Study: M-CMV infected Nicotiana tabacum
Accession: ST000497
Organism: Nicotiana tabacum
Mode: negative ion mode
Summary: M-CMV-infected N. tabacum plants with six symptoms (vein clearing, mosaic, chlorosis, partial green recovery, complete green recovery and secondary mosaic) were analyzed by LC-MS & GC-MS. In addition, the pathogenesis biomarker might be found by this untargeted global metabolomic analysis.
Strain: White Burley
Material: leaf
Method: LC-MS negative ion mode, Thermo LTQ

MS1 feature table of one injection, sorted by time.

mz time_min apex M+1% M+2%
676.5 5.82 3.4e3 - -
842.6 5.82 2.8e3 - -
553.4 5.82 2.2e3 - -
608.8 5.82 1.8e3 - -
850.6 5.82 1.8e3 - -
315.4 5.82 1.6e3 - -
189.2 5.82 1.2e3 - -
857.1 5.82 3.2e3 - -
889.6 5.82 2.5e3 - -
427.6 5.82 2.4e3 - -
909.6 5.82 1.8e3 - -
438.7 5.82 1.8e3 - -
685.6 5.82 1.6e3 - -
443.2 5.82 1.4e3 - -
397.5 5.83 3.9e3 - -
396.4 5.83 3.1e3 - -
729.8 5.83 2.6e3 68 -
972.5 5.83 1.9e3 - -
851.7 5.83 1.8e3 - -
931.5 5.83 1.8e3 - -
959.6 5.83 1.7e3 - -
250.5 5.83 1.6e3 - -
913.4 5.83 1.5e3 - -
962.3 5.83 1.5e3 - -
214.3 5.83 1.2e3 - -
455.0 5.83 1.2e3 - -
860.6 5.84 4.6e3 - -
151.1 5.84 3.5e3 - -
354.5 5.84 3.4e3 - -
678.8 5.84 3.3e3 - -
829.0 5.84 2.9e3 - -
655.7 5.84 2.7e3 - -
420.5 5.84 2.7e3 - -
724.7 5.84 2.7e3 - -
613.6 5.84 2.5e3 - -
734.7 5.84 2.5e3 - -
153.1 5.84 2.4e3 - -
507.5 5.84 2.0e3 - -
419.5 5.85 4.1e3 - -
677.3 5.85 3.1e3 31 -
668.8 5.85 2.6e3 - -
841.8 5.85 2.4e3 - -
367.4 5.85 2.3e3 - -
849.6 5.85 2.1e3 - -
785.5 5.85 2.0e3 - -
265.2 5.85 1.9e3 - -
867.7 5.85 1.9e3 - -
836.8 5.85 1.8e3 - -
587.2 5.85 1.2e3 - -
895.7 5.85 1.1e3 - -
393.4 5.85 4.3e3 - -
394.3 5.85 3.7e3 - -
754.8 5.85 3.4e3 - -
806.0 5.85 2.7e3 - -
857.9 5.85 2.3e3 - -
687.8 5.85 2.2e3 - -
465.5 5.85 2.1e3 - -
757.3 5.85 2.0e3 - -
651.1 5.85 1.5e3 - -
315.1 5.85 1.4e3 - -
960.6 5.85 1.1e3 - -
385.3 5.86 4.7e3 - -
822.6 5.86 4.5e3 - -
990.3 5.86 3.5e3 - -
637.5 5.86 3.4e3 - -
369.5 5.86 3.3e3 - -
106.4 5.86 3.3e3 - -
685.1 5.86 3.0e3 - -
381.6 5.86 2.2e3 - -
413.2 5.86 2.0e3 - -
298.4 5.86 2.0e3 - -
390.2 5.86 1.2e3 - -
579.0 5.86 1.1e3 - -
799.7 5.86 7.0e2 - -
847.1 5.87 4.5e3 - -
384.7 5.87 4.4e3 - -
767.5 5.87 3.8e3 62 -
711.7 5.87 2.9e3 - -
434.5 5.87 2.1e3 - -
535.5 5.87 2.0e3 - -
181.2 5.87 2.0e3 - -
594.8 5.87 1.8e3 - -
961.6 5.87 1.6e3 - -
225.2 5.87 1.5e3 - -
197.2 5.87 1.4e3 - -
692.6 5.87 1.3e3 - -
139.1 5.87 1.1e3 - -
334.5 5.87 4.6e3 - -
919.4 5.87 4.5e3 - -
485.3 5.87 4.2e3 - -
679.3 5.87 3.8e3 - -
787.7 5.87 3.8e3 - -
887.4 5.87 3.5e3 - -
337.5 5.87 2.3e3 - -
175.1 5.87 2.2e3 - -
769.6 5.87 2.0e3 - -
491.4 5.87 1.9e3 - -
825.8 5.87 1.6e3 - -
891.8 5.87 1.6e3 - -
259.3 5.87 1.4e3 - -
901.3 5.87 1.3e3 - -
543.6 5.87 1.2e3 - -
154.1 5.87 7.6e2 - -
499.5 5.88 4.0e3 - -
371.0 5.88 2.2e3 - -
114.0 5.88 1.8e3 - -
967.6 5.88 1.7e3 - -
866.9 5.88 1.7e3 - -
463.5 5.88 1.3e3 - -
253.4 5.89 4.6e3 - -
827.5 5.89 2.3e3 - -
810.5 5.89 2.3e3 - -
944.6 5.89 2.2e3 - -
130.1 5.89 1.3e3 - -
126.1 5.89 7.8e2 - -
645.1 5.90 4.6e3 - -
829.7 5.90 3.2e3 - -
389.0 5.90 2.8e3 - -
770.7 5.90 2.7e3 - -
674.6 5.90 2.1e3 - -
90.1 5.90 2.1e3 - -
395.7 5.90 2.1e3 - -
271.3 5.90 1.6e3 - -
954.6 5.90 1.5e3 - -
787.0 5.90 1.4e3 - -
174.0 5.90 1.3e3 - -
784.6 5.90 1.2e3 - -
551.5 5.90 1.1e3 - -
798.6 5.90 9.9e2 - -
413.5 5.90 9.8e2 - -
527.6 5.90 4.8e3 - -
805.5 5.90 4.1e3 61 -
383.5 5.90 3.7e3 - -
943.0 5.90 3.0e3 - -
969.5 5.90 2.8e3 74 -
708.8 5.90 2.2e3 - -
625.5 5.90 1.7e3 - -
983.0 5.90 1.6e3 - -
609.6 5.90 1.4e3 - -
563.8 5.90 1.1e3 - -
547.6 5.90 1.1e3 - -
861.5 5.91 4.8e3 80 -
406.6 5.91 4.4e3 - -
433.5 5.91 3.0e3 - -
639.6 5.91 2.5e3 - -
571.5 5.91 2.1e3 - -
100.0 5.91 2.0e3 - -
443.5 5.91 1.7e3 - -
585.6 5.91 1.6e3 - -
681.8 5.91 1.5e3 - -
545.6 5.91 1.5e3 - -
649.7 5.91 1.5e3 - -
361.4 5.91 1.5e3 - -
903.6 5.91 1.5e3 - -
538.6 5.91 1.4e3 - -
586.7 5.91 1.1e3 - -
686.7 5.91 1.1e3 - -
858.3 5.91 8.0e2 - -
865.7 5.92 2.2e3 - -
711.9 5.92 2.0e3 - -
826.7 5.92 1.9e3 - -
768.7 5.92 1.7e3 - -
740.7 5.92 1.7e3 - -
148.2 5.92 1.4e3 - -
200.2 5.92 1.4e3 - -
534.8 5.92 1.3e3 - -
893.0 5.92 1.3e3 - -
521.6 5.92 1.2e3 - -
191.2 5.92 8.2e2 - -
543.1 5.93 4.2e3 - -
411.6 5.93 2.9e3 - -
848.7 5.93 2.4e3 - -
849.4 5.93 2.3e3 - -
908.8 5.93 2.1e3 - -
683.8 5.93 1.8e3 - -
604.7 5.93 1.8e3 - -
536.7 5.93 1.7e3 - -
904.9 5.93 1.3e3 - -
439.4 5.93 1.2e3 - -
725.7 5.93 1.0e3 - -
235.2 5.93 9.6e2 - -
496.6 5.93 8.9e2 - -
437.5 5.94 4.3e3 - -
352.6 5.94 3.9e3 - -
637.4 5.94 2.9e3 - -
598.6 5.94 2.6e3 - -
278.6 5.94 2.0e3 - -
705.7 5.94 1.6e3 - -
88.0 5.94 1.5e3 - -
630.8 5.94 1.3e3 - -
608.7 5.94 9.0e2 - -
476.6 5.94 2.6e3 - -
494.5 5.94 2.2e3 - -
477.5 5.94 1.9e3 - -
879.5 5.94 1.4e3 - -
587.5 5.94 8.4e2 - -
788.6 5.95 3.1e3 - -
846.8 5.95 2.8e3 - -
679.7 5.95 2.3e3 67 -
901.8 5.95 1.4e3 - -
